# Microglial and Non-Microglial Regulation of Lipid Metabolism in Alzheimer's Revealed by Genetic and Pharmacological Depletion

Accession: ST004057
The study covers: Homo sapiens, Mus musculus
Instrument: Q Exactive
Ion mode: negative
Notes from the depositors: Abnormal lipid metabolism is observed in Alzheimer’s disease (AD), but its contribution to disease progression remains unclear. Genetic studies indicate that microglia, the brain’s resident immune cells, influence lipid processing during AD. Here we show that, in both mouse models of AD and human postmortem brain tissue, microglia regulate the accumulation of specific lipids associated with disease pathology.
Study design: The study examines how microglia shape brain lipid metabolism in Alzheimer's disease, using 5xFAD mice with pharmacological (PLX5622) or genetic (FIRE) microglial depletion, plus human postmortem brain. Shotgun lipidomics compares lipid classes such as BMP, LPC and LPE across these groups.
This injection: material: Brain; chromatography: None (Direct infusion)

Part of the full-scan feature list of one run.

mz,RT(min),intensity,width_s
856.496,1.29,5.3e4,3
802.494,1.30,7.5e4,10
879.496,1.30,5.9e4,4
838.536,1.30,5.9e4,4
590.497,1.30,5.7e4,16
895.483,1.32,6.7e4,18
591.400,1.32,6.4e4,6
663.055,1.32,5.2e4,4
780.582,1.33,5.4e4,7
855.520,1.33,6.5e4,5
903.601,1.33,6.5e4,7
872.516,1.33,6.1e4,4
730.562,1.34,7.3e4,16
884.470,1.34,7.1e4,4
805.471,1.34,6.3e4,4
632.445,1.34,6.2e4,3
681.500,1.34,6.0e4,3
910.460,1.34,5.9e4,4
662.535,1.35,6.4e4,15
640.343,1.35,5.3e4,4
987.916,1.35,4.7e4,4
851.523,1.36,6.3e4,5
904.513,1.36,5.7e4,6
823.539,1.38,7.1e4,4
655.504,1.38,6.7e4,7
531.302,1.38,6.3e4,9
625.941,1.38,5.9e4,3
898.505,1.38,5.5e4,5
759.936,1.40,7.1e4,7
843.590,1.40,7.1e4,5
936.916,1.40,7.1e4,9
904.926,1.40,6.7e4,5
629.373,1.40,6.6e4,7
890.679,1.40,6.1e4,7
604.476,1.40,5.6e4,4
500.252,1.40,6.0e4,7
610.448,1.41,6.9e4,4
830.482,1.41,6.8e4,11
902.634,1.41,5.2e4,8
866.499,1.42,6.9e4,7
877.668,1.43,7.4e4,16
879.497,1.43,6.4e4,3
720.856,1.43,6.1e4,6
783.568,1.44,6.8e4,27
786.498,1.44,6.8e4,5
834.575,1.44,6.7e4,3
910.934,1.44,6.6e4,17
851.493,1.45,6.0e4,3
974.782,1.45,5.9e4,8
910.459,1.46,6.7e4,6
714.504,1.46,5.8e4,9
640.342,1.46,4.6e4,4
641.524,1.46,6.8e4,13
810.941,1.47,7.1e4,8
898.485,1.47,6.2e4,7
685.587,1.47,6.0e4,10
650.400,1.47,5.2e4,8
567.443,1.47,4.9e4,7
807.569,1.48,7.5e4,13
751.425,1.48,7.2e4,3
591.399,1.48,6.4e4,5
821.465,1.48,6.4e4,9
654.556,1.48,5.5e4,3
820.540,1.48,5.4e4,3
988.839,1.49,6.4e4,4
987.915,1.50,7.2e4,5
568.265,1.51,6.2e4,8
873.592,1.52,5.2e4,5
672.877,1.52,5.0e4,6
758.566,1.53,5.7e4,3
852.934,1.55,5.0e4,5
855.933,1.56,6.4e4,6
878.517,1.56,6.3e4,10
852.524,1.56,5.9e4,7
565.366,1.56,5.5e4,6
849.593,1.57,7.5e4,12
890.680,1.57,6.0e4,6
908.920,1.58,7.4e4,7
936.915,1.58,6.7e4,6
868.539,1.58,6.2e4,5
870.618,1.58,6.0e4,2
888.931,1.58,5.4e4,5
912.457,1.58,5.3e4,4
681.500,1.60,7.4e4,13
781.473,1.60,7.2e4,9
776.477,1.60,7.1e4,5
858.924,1.60,7.1e4,6
895.577,1.60,7.0e4,8
925.920,1.60,5.9e4,6
904.927,1.60,5.8e4,9
886.441,1.60,5.6e4,5
810.940,1.60,7.4e4,9
670.939,1.61,6.1e4,10
808.927,1.62,6.2e4,6
754.548,1.63,6.5e4,7
877.668,1.63,6.4e4,12
760.581,1.63,6.1e4,4
818.579,1.64,6.5e4,17
898.484,1.64,5.7e4,6
809.562,1.65,7.5e4,7
974.782,1.65,7.2e4,12
806.498,1.65,7.1e4,23
742.493,1.65,6.3e4,6
753.559,1.65,6.2e4,4
955.926,1.65,6.1e4,8
889.668,1.65,5.9e4,5
834.575,1.66,6.6e4,15
856.533,1.66,6.5e4,5
858.923,1.66,6.5e4,6
720.856,1.66,6.4e4,11
768.953,1.67,5.4e4,5
685.587,1.68,6.7e4,7
692.483,1.68,5.5e4,4
866.500,1.69,7.2e4,4
988.839,1.69,5.3e4,4
855.934,1.70,6.5e4,3
860.470,1.71,6.6e4,4
823.540,1.73,6.8e4,5
560.400,1.73,6.3e4,6
788.939,1.74,5.5e4,3
807.569,1.74,7.3e4,15
852.934,1.74,6.8e4,8
746.408,1.74,6.0e4,7
652.948,1.74,5.3e4,8
856.534,1.75,6.0e4,5
872.516,1.75,5.0e4,5
500.252,1.76,6.9e4,9
758.566,1.76,6.9e4,5
851.492,1.76,6.4e4,3
751.425,1.76,6.3e4,11
815.722,1.77,7.1e4,13
858.550,1.77,5.3e4,6
805.471,1.78,5.9e4,19
613.493,1.78,5.9e4,4
754.548,1.78,5.1e4,3
987.916,1.80,7.3e4,42
776.477,1.81,7.4e4,20
910.548,1.81,7.4e4,5
531.302,1.81,7.4e4,27
788.939,1.81,7.1e4,8
795.530,1.81,6.9e4,3
895.577,1.81,6.5e4,8
794.504,1.81,6.0e4,8
568.264,1.81,5.7e4,9
847.502,1.81,5.4e4,4
759.469,1.81,5.2e4,3
654.556,1.81,7.4e4,21
810.940,1.81,7.3e4,14
641.524,1.81,6.8e4,20
501.279,1.81,6.1e4,5
952.927,1.81,6.1e4,5
537.265,1.81,6.1e4,5
866.500,1.81,5.7e4,5
628.379,1.81,5.2e4,7
768.953,1.82,7.0e4,23
879.497,1.82,6.9e4,8
544.369,1.82,5.2e4,4
626.525,1.83,7.3e4,26
856.496,1.83,6.7e4,15
889.668,1.84,5.5e4,9
560.399,1.85,6.9e4,5
606.886,1.85,6.4e4,14
591.399,1.86,6.0e4,16
849.593,1.86,5.9e4,6
760.581,1.86,5.2e4,4
504.954,1.87,7.4e4,8
925.921,1.87,7.1e4,9
893.616,1.87,7.1e4,21
936.916,1.87,7.1e4,9
878.517,1.87,6.5e4,7
746.556,1.88,7.1e4,4
538.956,1.89,7.2e4,21
760.483,1.92,7.1e4,4
686.950,1.92,4.7e4,4
779.477,1.94,6.4e4,5
681.500,1.94,6.7e4,5
872.634,1.94,6.5e4,7
974.783,1.94,6.4e4,3
571.494,1.94,4.8e4,4
776.495,1.95,7.3e4,5
808.678,1.95,5.6e4,5
780.408,1.95,5.5e4,4
746.408,1.96,7.2e4,7
654.556,1.96,7.0e4,3
870.617,1.96,6.0e4,11
975.918,1.96,5.5e4,4
606.886,1.96,4.6e4,4
802.493,1.98,6.0e4,5
809.562,1.99,6.9e4,12
821.932,1.99,6.1e4,15
851.609,1.99,5.9e4,7
794.504,1.99,5.9e4,6
904.513,2.00,7.0e4,3
597.426,2.00,5.6e4,4
823.540,2.01,6.4e4,4
888.932,2.01,6.2e4,17
586.957,2.01,5.2e4,7
806.498,2.01,6.7e4,5
821.465,2.01,6.4e4,9
643.444,2.01,6.2e4,12
770.566,2.01,5.9e4,9
858.550,2.01,5.8e4,7
696.477,2.01,5.5e4,6
656.572,2.02,6.7e4,13
834.575,2.02,5.8e4,12
776.477,2.02,5.7e4,3
759.469,2.02,4.9e4,6
662.535,2.03,7.4e4,25
918.925,2.04,7.2e4,7
786.927,2.04,6.8e4,26
685.587,2.05,6.0e4,5
629.373,2.05,5.2e4,5
751.425,2.06,6.8e4,21
856.496,2.06,6.1e4,5
758.566,2.08,6.3e4,8
571.494,2.08,5.4e4,8
845.606,2.08,7.4e4,8
754.549,2.08,7.3e4,17
626.525,2.08,7.2e4,12
567.443,2.08,7.0e4,6
732.551,2.08,6.8e4,15
808.678,2.08,6.5e4,6
565.366,2.08,5.9e4,6
845.542,2.09,6.5e4,6
597.426,2.09,6.4e4,7
752.941,2.11,5.7e4,8
809.932,2.11,5.2e4,4
878.517,2.12,6.4e4,9
730.562,2.12,6.3e4,12
806.498,2.12,6.0e4,15
955.926,2.13,7.2e4,6
772.578,2.13,6.6e4,3
747.432,2.13,5.8e4,5
795.530,2.15,6.8e4,4
685.588,2.15,5.6e4,3
866.514,2.15,5.2e4,4
652.948,2.15,4.9e4,4
780.408,2.15,6.4e4,17
591.400,2.15,5.2e4,5
568.264,2.16,5.9e4,5
781.473,2.17,6.9e4,5
710.947,2.17,5.9e4,3
533.234,2.17,5.8e4,4
558.952,2.18,5.9e4,4
833.516,2.21,7.1e4,5
718.534,2.21,6.7e4,12
820.539,2.21,6.2e4,4
681.500,2.21,6.0e4,6
890.680,2.22,6.8e4,10
672.877,2.22,6.6e4,12
879.497,2.22,6.0e4,14
955.925,2.22,5.9e4,4
834.575,2.23,6.3e4,5
805.471,2.24,6.2e4,11
606.886,2.25,7.4e4,10
779.477,2.25,6.8e4,5
910.549,2.25,6.8e4,24
544.368,2.25,6.8e4,4
660.951,2.25,6.0e4,15
590.497,2.26,6.7e4,12
800.562,2.27,7.3e4,16
851.492,2.27,7.0e4,17
808.678,2.27,6.2e4,5
569.129,2.27,5.6e4,6
760.581,2.28,6.2e4,4
670.939,2.28,5.9e4,11
858.654,2.29,6.0e4,9
889.667,2.29,5.9e4,11
655.504,2.29,5.4e4,4
832.541,2.29,6.6e4,3
852.934,2.29,5.6e4,6
652.949,2.30,6.9e4,8
604.476,2.31,5.1e4,3
544.368,2.34,6.5e4,4
794.946,2.34,6.2e4,5
656.572,2.35,7.5e4,5
662.535,2.35,6.8e4,10
834.575,2.35,6.5e4,4
681.500,2.35,6.0e4,4
781.473,2.35,7.1e4,9
895.577,2.35,6.1e4,4
786.927,2.36,5.8e4,6
855.519,2.37,6.0e4,5
760.582,2.39,7.2e4,6
591.399,2.39,7.0e4,4
752.941,2.39,6.8e4,13
720.856,2.39,6.6e4,15
746.408,2.40,6.7e4,12
838.537,2.40,6.7e4,6
685.587,2.40,6.5e4,5
946.577,2.41,6.9e4,16
879.497,2.41,6.6e4,6
533.234,2.42,6.8e4,8
628.379,2.42,5.8e4,5
626.525,2.43,7.2e4,9
944.506,2.44,7.3e4,29
974.782,2.44,7.2e4,7
754.548,2.44,5.9e4,7
751.425,2.45,7.4e4,9
876.482,2.45,5.0e4,3
902.634,2.46,6.1e4,4
670.939,2.47,6.5e4,10
569.129,2.47,6.1e4,4
918.925,2.48,6.3e4,9
893.617,2.49,7.3e4,10
710.947,2.49,5.4e4,3
852.934,2.49,5.7e4,4
872.633,2.51,7.3e4,13
544.369,2.51,7.2e4,11
629.373,2.51,6.7e4,6
873.593,2.51,5.4e4,6
884.470,2.52,6.4e4,7
988.839,2.52,5.2e4,4
815.722,2.53,7.4e4,16
599.525,2.54,6.2e4,8
845.606,2.54,5.4e4,7
936.914,2.55,6.6e4,5
531.302,2.56,6.8e4,3
866.500,2.57,7.3e4,4
808.927,2.57,7.2e4,3
845.542,2.57,7.2e4,4
851.493,2.57,5.5e4,5
558.952,2.58,6.8e4,4
808.679,2.58,6.8e4,4
974.782,2.58,6.2e4,5
710.947,2.58,6.1e4,7
552.955,2.58,5.6e4,3
702.540,2.59,7.1e4,9
815.722,2.60,7.4e4,5
888.932,2.60,7.4e4,4
783.568,2.60,5.3e4,7
893.617,2.61,7.3e4,7
772.580,2.61,5.8e4,7
627.528,2.61,5.3e4,5
652.948,2.62,5.7e4,3
571.494,2.63,6.5e4,4
537.265,2.64,7.3e4,6
599.525,2.64,5.7e4,6
866.515,2.67,7.3e4,5
531.302,2.67,6.7e4,5
569.129,2.67,5.7e4,5
890.680,2.67,5.6e4,8
689.482,2.68,7.1e4,24
685.588,2.68,6.9e4,9
743.438,2.69,5.8e4,4
974.782,2.70,7.0e4,3
823.539,2.70,7.1e4,7
809.562,2.70,6.7e4,10
577.260,2.70,6.5e4,3
818.579,2.70,5.9e4,7
874.603,2.70,5.5e4,6
591.399,2.73,7.3e4,17
741.500,2.73,7.0e4,26
880.608,2.73,6.7e4,4
627.528,2.73,5.9e4,6
877.668,2.73,5.9e4,14
923.609,2.73,4.7e4,5
893.617,2.74,6.9e4,4
910.459,2.75,6.9e4,13
819.571,2.75,6.7e4,3
500.252,2.75,6.5e4,13
848.561,2.76,7.1e4,13
820.539,2.76,7.0e4,6
955.927,2.76,6.3e4,7
660.951,2.76,5.8e4,9
747.432,2.76,6.3e4,11
783.568,2.76,5.8e4,2
732.551,2.77,6.6e4,7
702.541,2.77,6.0e4,4
670.939,2.79,7.2e4,6
599.525,2.79,6.1e4,4
830.624,2.80,6.7e4,8
855.934,2.80,6.2e4,3
772.581,2.80,5.0e4,4
946.577,2.81,6.6e4,12
878.517,2.81,6.6e4,9
758.566,2.81,6.2e4,6
904.513,2.81,5.0e4,4
586.957,2.83,5.0e4,3
845.542,2.83,7.5e4,10
710.947,2.83,6.4e4,12
504.954,2.83,6.0e4,6
783.568,2.84,6.7e4,4
864.564,2.84,6.7e4,7
851.493,2.84,5.6e4,6
759.469,2.84,5.2e4,5
903.601,2.85,6.7e4,22
629.373,2.85,5.9e4,8
752.941,2.86,5.3e4,3
591.399,2.87,6.1e4,9
599.525,2.87,6.0e4,3
685.587,2.89,7.0e4,8
558.952,2.89,6.0e4,5
936.915,2.89,5.8e4,6
818.578,2.89,5.6e4,8
608.949,2.89,5.2e4,3
893.617,2.90,5.7e4,4
809.562,2.90,7.5e4,4
786.927,2.90,7.1e4,18
912.456,2.90,7.0e4,11
